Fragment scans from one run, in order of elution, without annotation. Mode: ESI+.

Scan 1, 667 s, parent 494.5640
494.566 (100.0); 158.964 (9.5); 226.944 (9.5); 310.906 (9.3); 217.116 (8.6); 432.399 (8.6); 273.113 (8.4); 464.512 (8.1); 242.280 (8.0); 216.921 (7.2); 90.977 (6.3); 281.133 (6.0); 363.173 (5.1); 277.100 (4.4); 431.233 (4.4); 242.845 (4.1); 331.219 (4.1); 257.116 (3.9)

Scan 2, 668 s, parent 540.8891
200.950 (100.0); 226.949 (47.1); 197.970 (32.8); 158.961 (31.8); 539.363 (31.5); 265.964 (28.9); 336.925 (22.4); 268.946 (20.5); 365.208 (19.8); 201.957 (19.5); 266.964 (19.5); 294.939 (18.5); 306.932 (17.5); 497.345 (17.5); 404.914 (17.2); 538.318 (16.9); 238.202 (16.6); 282.208 (16.6)

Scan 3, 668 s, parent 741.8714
226.949 (100.0); 336.924 (64.7); 265.960 (47.5); 200.952 (46.3); 404.916 (46.0); 401.936 (44.2); 294.934 (25.8); 430.931 (21.5); 129.985 (20.6); 402.005 (19.9); 333.955 (19.3); 379.909 (18.7); 540.888 (18.7); 432.907 (17.5); 472.882 (16.3); 201.095 (16.0); 160.965 (15.6); 402.939 (15.6)

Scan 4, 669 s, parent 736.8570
430.917 (100.0); 226.952 (99.0); 362.926 (72.9); 498.892 (59.4); 566.896 (41.2); 158.963 (36.1); 703.867 (28.4); 634.879 (24.6); 242.920 (22.7); 702.878 (21.4); 294.934 (20.8); 129.048 (19.5); 530.847 (18.8); 464.861 (18.5); 567.919 (18.5); 463.879 (17.2); 326.903 (16.9); 598.846 (16.6)

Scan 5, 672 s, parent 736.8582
226.949 (100.0); 498.912 (62.1); 430.915 (47.0); 634.877 (39.5); 362.927 (36.7); 498.882 (27.4); 158.964 (27.1); 353.903 (20.8); 432.925 (18.4); 295.155 (17.8); 447.899 (17.8); 734.221 (17.8); 227.952 (16.6); 255.097 (16.6); 363.937 (16.6); 431.907 (16.3); 306.260 (16.0); 609.519 (16.0)

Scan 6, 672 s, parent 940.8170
226.951 (100.0); 362.928 (67.6); 430.917 (61.1); 634.881 (29.0); 158.959 (28.3); 770.849 (23.9); 498.902 (23.2); 566.901 (22.2); 839.825 (20.8); 702.874 (20.5); 242.933 (20.1); 598.866 (19.8); 667.829 (19.1); 219.133 (18.8); 294.930 (18.8); 446.904 (18.8); 673.874 (18.4); 838.812 (18.4)

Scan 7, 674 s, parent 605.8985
200.951 (100.0); 226.950 (59.0); 265.964 (50.1); 129.986 (38.7); 336.932 (25.7); 603.399 (22.1); 158.966 (20.5); 249.182 (18.2); 228.963 (15.5); 268.942 (14.1); 300.900 (13.9); 197.980 (13.2); 200.980 (13.0); 205.101 (12.8); 198.971 (12.5); 589.063 (12.3); 388.884 (12.1); 591.437 (12.1)

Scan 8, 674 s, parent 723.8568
226.949 (100.0); 294.938 (42.9); 430.912 (30.1); 158.964 (27.7); 540.902 (26.7); 685.442 (25.7); 90.981 (22.3); 472.917 (19.9); 265.965 (18.9); 135.004 (18.2); 432.926 (17.9); 566.903 (17.9); 336.913 (17.6); 404.913 (16.9); 447.894 (16.6); 721.187 (16.6); 608.880 (16.2); 721.628 (16.2)

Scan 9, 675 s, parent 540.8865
200.952 (100.0); 226.951 (59.5); 129.988 (48.0); 158.960 (40.7); 135.032 (17.7); 145.065 (16.9); 298.915 (15.6); 133.984 (15.3); 265.968 (15.3); 195.057 (15.0); 264.259 (15.0); 232.952 (14.7); 202.946 (14.5); 201.956 (13.9); 339.053 (13.4); 271.986 (13.1); 243.944 (11.3); 362.912 (11.3)

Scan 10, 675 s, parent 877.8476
226.951 (100.0); 430.916 (75.8); 605.908 (48.7); 404.921 (48.0); 362.926 (46.4); 469.922 (34.6); 540.882 (34.3); 265.959 (28.4); 158.966 (27.8); 336.927 (24.8); 211.127 (21.6); 634.878 (21.6); 242.944 (20.6); 340.260 (20.6); 624.861 (19.9); 608.897 (19.0); 267.970 (18.6); 472.898 (18.3)

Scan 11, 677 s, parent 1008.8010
226.951 (100.0); 430.910 (38.7); 566.891 (38.0); 471.400 (25.6); 489.903 (24.6); 870.775 (24.2); 498.908 (23.6); 770.858 (22.2); 940.819 (22.2); 942.795 (21.5); 378.896 (21.2); 487.404 (21.2); 707.959 (20.9); 872.685 (20.2); 827.854 (18.9); 805.362 (17.8); 1005.722 (17.5); 871.521 (17.2)

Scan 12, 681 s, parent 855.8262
226.952 (100.0); 430.913 (53.6); 447.903 (40.0); 362.924 (33.9); 446.886 (24.7); 511.889 (24.4); 582.855 (23.4); 242.933 (22.4); 265.961 (22.4); 605.889 (21.7); 484.322 (21.4); 636.877 (21.0); 198.951 (20.7); 446.980 (20.7); 336.925 (20.3); 200.958 (19.7); 404.915 (19.7); 158.965 (19.0)

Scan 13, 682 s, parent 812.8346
226.951 (100.0); 537.917 (45.9); 430.920 (36.3); 472.896 (32.4); 566.886 (26.6); 150.128 (24.9); 608.878 (22.5); 673.895 (21.1); 362.937 (20.5); 485.050 (18.7); 511.877 (17.2); 675.446 (16.7); 158.973 (16.4); 720.830 (16.1); 498.909 (15.2); 243.944 (14.9); 404.914 (14.6); 440.959 (14.3)

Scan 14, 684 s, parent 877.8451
226.952 (100.0); 362.929 (56.0); 430.915 (43.1); 265.963 (37.0); 158.962 (36.7); 336.927 (28.3); 540.897 (25.2); 605.914 (25.2); 566.890 (24.9); 404.920 (23.5); 472.898 (20.2); 608.881 (18.2); 447.975 (17.9); 540.984 (17.1); 469.930 (16.5); 586.512 (16.0); 200.950 (15.7); 294.955 (15.4)

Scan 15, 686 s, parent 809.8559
226.950 (100.0); 336.925 (42.7); 362.931 (28.0); 401.938 (27.8); 265.965 (21.7); 311.012 (20.1); 566.884 (18.1); 447.905 (13.4); 337.937 (13.2); 441.952 (12.2); 402.955 (12.0); 400.176 (11.8); 200.952 (11.4); 642.856 (11.0); 736.826 (11.0); 430.914 (10.8); 294.937 (10.6); 432.912 (10.6)

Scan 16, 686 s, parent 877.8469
226.950 (100.0); 401.946 (39.9); 362.927 (31.6); 469.931 (28.5); 404.918 (27.3); 430.914 (26.6); 265.963 (23.4); 200.950 (21.3); 336.927 (21.1); 537.926 (19.4); 540.923 (19.4); 540.881 (18.7); 218.923 (14.6); 566.883 (14.1); 158.968 (13.6); 261.912 (13.6); 197.975 (13.2); 873.715 (13.2)

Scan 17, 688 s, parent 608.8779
336.932 (100.0); 226.948 (59.4); 200.949 (57.0); 265.965 (41.5); 447.905 (31.0); 404.917 (30.0); 393.295 (21.7); 175.042 (21.1); 362.929 (19.8); 379.901 (19.5); 540.893 (18.6); 243.936 (18.3); 268.970 (18.3); 363.928 (18.3); 333.937 (17.3); 606.379 (16.7); 378.196 (16.4); 221.967 (16.1)

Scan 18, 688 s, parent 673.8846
226.950 (100.0); 265.961 (53.0); 336.929 (45.2); 200.950 (32.5); 404.912 (32.5); 129.988 (27.2); 158.963 (19.8); 226.983 (19.8); 227.960 (19.3); 465.277 (17.7); 216.917 (16.5); 235.126 (15.0); 311.005 (14.5); 337.914 (14.2); 197.972 (14.0); 174.934 (13.7); 469.937 (13.7); 242.172 (13.2)

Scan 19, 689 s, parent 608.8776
226.953 (100.0); 336.928 (91.0); 200.952 (58.3); 404.916 (33.6); 265.970 (31.8); 427.921 (21.2); 430.911 (20.9); 472.895 (20.9); 337.925 (19.3); 515.917 (19.3); 251.171 (19.0); 268.935 (18.7); 401.939 (18.7); 474.972 (18.7); 347.214 (18.4); 351.246 (18.4); 283.119 (17.8); 447.901 (17.1)

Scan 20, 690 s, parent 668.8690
226.951 (100.0); 362.927 (83.9); 430.915 (47.4); 634.878 (28.7); 158.965 (26.8); 294.934 (19.7); 260.943 (15.0); 566.894 (14.8); 362.967 (14.6); 498.907 (14.4); 256.959 (11.8); 329.071 (11.8); 464.898 (11.8); 434.906 (11.2); 477.208 (11.0); 636.891 (11.0); 295.938 (10.8); 465.945 (10.8)

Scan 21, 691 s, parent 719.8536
226.952 (100.0); 158.965 (29.3); 430.916 (25.8); 242.927 (23.5); 243.945 (21.6); 311.929 (20.2); 270.985 (20.0); 227.955 (17.1); 310.923 (16.7); 294.932 (16.2); 380.956 (15.7); 447.914 (15.7); 391.950 (15.5); 265.957 (14.1); 404.917 (14.1); 200.942 (13.9); 349.275 (13.9); 540.887 (13.6)

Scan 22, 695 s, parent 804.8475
226.951 (100.0); 430.914 (62.9); 362.924 (57.4); 702.871 (57.1); 294.946 (54.2); 498.902 (47.1); 566.898 (27.1); 770.852 (24.2); 529.897 (22.3); 447.930 (20.6); 158.960 (19.7); 544.960 (19.7); 634.872 (18.7); 404.916 (17.4); 732.877 (17.1); 239.020 (16.5); 227.955 (16.1); 530.978 (16.1)

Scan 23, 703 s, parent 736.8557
226.949 (100.0); 362.927 (43.2); 430.918 (36.7); 498.903 (29.0); 566.897 (27.8); 702.862 (23.0); 158.962 (18.7); 294.937 (16.3); 465.229 (15.5); 634.862 (13.0); 514.887 (10.3); 363.932 (9.3); 404.944 (9.3); 265.954 (9.0); 227.957 (8.8); 635.871 (8.8); 296.021 (8.5); 326.215 (8.0)

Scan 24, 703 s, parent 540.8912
200.950 (100.0); 226.952 (30.3); 158.965 (19.6); 199.988 (15.1); 294.940 (14.9); 106.954 (13.6); 132.995 (13.6); 271.090 (13.6); 135.004 (13.1); 294.076 (12.7); 495.351 (12.7); 349.108 (12.4); 366.214 (12.4); 129.987 (11.9); 227.967 (11.9); 269.085 (10.9); 263.128 (10.7); 312.073 (10.7)

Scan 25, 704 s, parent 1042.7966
226.950 (100.0); 566.891 (83.0); 634.876 (78.6); 702.862 (67.9); 362.925 (61.6); 498.898 (57.3); 770.848 (55.7); 430.914 (38.4); 158.963 (22.9); 635.868 (18.6); 838.827 (17.6); 427.136 (14.2); 364.929 (13.7); 975.836 (13.7); 362.163 (13.2); 279.126 (13.0); 929.627 (12.2); 771.861 (12.0)

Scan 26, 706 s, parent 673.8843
226.950 (100.0); 200.951 (81.8); 265.963 (47.1); 266.963 (20.1); 401.938 (20.1); 336.922 (18.2); 243.940 (18.0); 158.961 (15.6); 294.934 (15.1); 363.940 (15.1); 366.886 (14.6); 397.222 (14.6); 459.416 (14.3); 404.912 (13.8); 361.172 (13.5); 362.923 (13.5); 430.913 (13.3); 457.332 (13.0)

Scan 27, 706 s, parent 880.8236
226.945 (100.0); 362.920 (73.7); 430.911 (42.2); 702.860 (29.1); 673.877 (27.5); 744.859 (27.2); 608.870 (26.6); 634.862 (26.6); 401.934 (26.3); 605.880 (24.2); 676.859 (20.5); 841.329 (19.9); 540.898 (18.0); 158.962 (17.4); 695.883 (17.1); 854.792 (16.5); 242.922 (16.2); 613.566 (15.9)

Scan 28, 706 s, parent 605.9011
226.951 (100.0); 265.961 (84.9); 336.925 (53.6); 200.948 (40.8); 401.941 (39.3); 362.925 (23.6); 266.969 (22.8); 472.902 (19.9); 129.987 (19.6); 583.883 (18.3); 472.942 (17.5); 402.929 (16.7); 430.983 (15.9); 603.506 (15.9); 549.310 (15.6); 333.951 (14.9); 249.164 (14.6); 267.961 (14.6)

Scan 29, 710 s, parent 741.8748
265.966 (100.0); 226.953 (58.7); 200.951 (36.7); 362.935 (34.9); 266.961 (28.1); 430.918 (26.9); 401.935 (26.6); 129.988 (25.4); 469.921 (24.8); 227.953 (24.5); 441.924 (22.3); 324.987 (21.4); 336.924 (20.8); 268.958 (17.4); 603.486 (17.4); 685.438 (17.4); 90.983 (16.5); 190.930 (16.5)

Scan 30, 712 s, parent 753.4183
685.444 (100.0); 686.441 (47.2); 711.393 (32.2); 226.950 (29.4); 430.909 (24.8); 362.936 (23.4); 709.385 (21.2); 710.375 (20.3); 336.935 (16.4); 498.937 (12.9); 401.938 (12.3); 667.858 (12.3); 600.820 (12.1); 687.445 (12.1); 470.931 (11.7); 158.970 (11.3); 451.240 (11.3); 704.456 (11.1)

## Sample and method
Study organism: Scleractinia
Instrument: maXis
Preparation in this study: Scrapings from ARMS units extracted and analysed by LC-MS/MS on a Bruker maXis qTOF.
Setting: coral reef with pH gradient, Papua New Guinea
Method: maXis qTOF LC-MS
Material: ARMS unit scrapings
Data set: Papua New Guinea pH gradient ARMS
